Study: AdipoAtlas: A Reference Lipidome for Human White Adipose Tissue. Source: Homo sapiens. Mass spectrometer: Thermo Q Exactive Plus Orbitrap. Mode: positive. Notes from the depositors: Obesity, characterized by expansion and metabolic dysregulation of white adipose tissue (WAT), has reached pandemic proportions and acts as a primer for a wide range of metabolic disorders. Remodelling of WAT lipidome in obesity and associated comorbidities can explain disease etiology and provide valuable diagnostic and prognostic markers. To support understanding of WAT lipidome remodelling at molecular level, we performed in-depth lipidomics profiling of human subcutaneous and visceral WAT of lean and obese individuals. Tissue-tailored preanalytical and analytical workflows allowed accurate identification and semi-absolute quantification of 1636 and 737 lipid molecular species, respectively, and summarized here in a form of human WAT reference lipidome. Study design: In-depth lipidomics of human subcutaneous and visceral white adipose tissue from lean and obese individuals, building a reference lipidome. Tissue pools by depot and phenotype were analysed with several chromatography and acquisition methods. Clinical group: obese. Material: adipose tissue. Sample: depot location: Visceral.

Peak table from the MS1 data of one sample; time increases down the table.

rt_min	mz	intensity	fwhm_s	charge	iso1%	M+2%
20.00	850.668	5.2e5	20	-	-	-
20.02	149.023	2.7e6	35	-	-	-
20.03	141.000	5.1e6	6	-	-	-
20.03	214.084	1.8e6	19	-	-	-
20.04	160.023	8.6e5	9	-	-	-
20.07	616.564	1.5e6	11	1	39	11
20.09	594.582	1.8e6	10	1	39	10
20.09	852.643	7.1e5	19	-	-	-
20.09	576.571	6.9e5	9	1	43	-
20.09	654.566	5.9e5	11	1	37	-
20.10	816.693	2.0e6	15	-	-	-
20.10	826.668	7.6e5	17	-	-	-
20.10	968.700	6.5e5	10	-	-	-
20.13	620.597	3.9e6	10	-	-	-
20.13	774.637	3.1e6	16	1	49	14
20.13	903.653	2.7e6	16	1	59	16
20.13	748.621	2.1e6	18	-	-	-
20.13	184.073	1.8e6	9	-	-	-
20.13	851.639	1.2e6	18	-	-	-
20.13	643.583	1.2e6	12	-	-	-
20.13	836.167	8.6e5	13	1	27	-
20.13	920.709	8.5e5	9	-	-	-
20.13	946.720	6.3e5	7	-	-	-
20.13	603.590	5.7e5	7	1	31	-
20.14	970.725	1.4e6	9	1	66	27
20.14	426.319	5.9e5	14	1	17	-
20.16	642.579	2.9e6	12	-	-	-
20.16	621.601	1.7e6	10	1	22	-
20.16	602.587	1.4e6	9	-	-	-
20.16	749.624	9.3e5	18	1	30	-
20.16	832.663	7.4e5	11	-	-	-
20.16	626.571	5.5e5	13	-	-	-
20.20	214.085	1.5e6	16	-	-	-
20.22	146.980	3.4e6	11	-	-	-
20.23	118.065	1.9e6	6	-	-	-
20.23	214.095	1.6e6	22	-	-	-
20.24	102.092	3.2e6	14	-	-	-
20.24	114.092	1.6e6	13	-	-	-
20.24	104.107	5.1e5	37	-	-	-
20.25	839.699	5.6e5	12	1	57	-
20.26	184.073	1.8e6	5	-	-	-
20.26	219.174	9.6e5	32	-	-	-
20.26	680.582	6.9e5	10	1	47	19
20.27	800.652	6.6e5	30	1	46	-
20.29	146.980	3.3e6	6	-	-	-
20.30	141.000	5.5e6	8	-	-	-
20.30	214.085	1.7e6	5	-	-	-
20.30	160.023	7.3e5	11	-	-	-
20.33	878.641	1.1e6	17	1	34	16
20.33	822.657	6.9e5	16	1	66	-
20.34	184.073	2.4e6	8	1	5	-
20.34	825.624	8.8e5	17	1	54	-
20.35	118.065	1.9e6	6	-	-	-
20.37	816.647	1.1e6	19	-	-	-
20.37	823.159	6.4e5	13	1	26	-
20.38	141.000	5.3e6	3	-	-	-
20.38	790.678	1.1e6	15	-	-	-
20.38	160.023	7.2e5	3	-	-	-
20.39	810.152	6.8e5	10	-	-	-
20.39	946.725	6.3e5	10	1	69	-
20.40	877.637	2.1e6	17	-	-	-
20.40	811.656	1.6e6	16	-	-	-
20.40	827.699	1.4e6	13	1	60	-
20.40	817.650	5.5e5	18	1	31	-
20.42	118.065	2.0e6	5	-	-	-
20.42	214.084	1.7e6	15	-	-	-
20.42	806.647	9.0e5	10	-	-	-
20.43	141.000	5.1e6	3	-	-	-
20.44	184.073	1.7e6	4	-	-	-
20.45	114.092	1.6e6	7	-	-	-
20.46	214.085	1.7e6	13	-	-	-
20.46	160.023	8.5e5	29	-	-	-
20.50	214.085	1.8e6	9	-	-	-
20.52	339.289	1.0e6	12	1	24	-
20.55	214.085	2.2e6	2	-	-	-
20.57	146.980	3.5e6	8	-	-	-
20.57	601.516	2.1e6	9	1	47	-
20.57	617.490	5.5e5	9	-	-	-
20.58	596.561	1.1e6	10	-	-	-
20.58	630.579	7.2e5	9	1	48	23
20.58	575.501	6.5e5	9	1	48	-
20.61	105.954	6.1e5	145	-	-	-
20.62	816.703	6.5e5	14	-	-	-
20.64	632.634	5.3e6	9	1	49	12
20.64	654.616	2.6e6	9	1	47	-
20.64	671.558	1.7e6	11	1	37	10
20.64	666.603	1.1e6	10	1	45	-
20.65	603.532	1.3e6	13	1	42	-
20.67	656.595	3.2e6	10	1	42	11
20.67	634.613	2.0e6	10	-	-	-
20.67	598.577	6.8e5	10	1	42	-
20.68	605.550	2.3e6	10	-	-	-
20.68	616.602	7.2e5	10	1	46	-
20.68	141.000	5.6e6	15	-	-	-
20.68	146.980	3.6e6	6	-	-	-
20.68	214.095	1.9e6	17	-	-	-
20.69	215.089	1.8e6	67	-	-	-
20.70	149.023	2.7e6	19	-	-	-
20.72	641.591	1.8e6	11	-	-	-
20.72	606.553	9.4e5	10	-	-	-
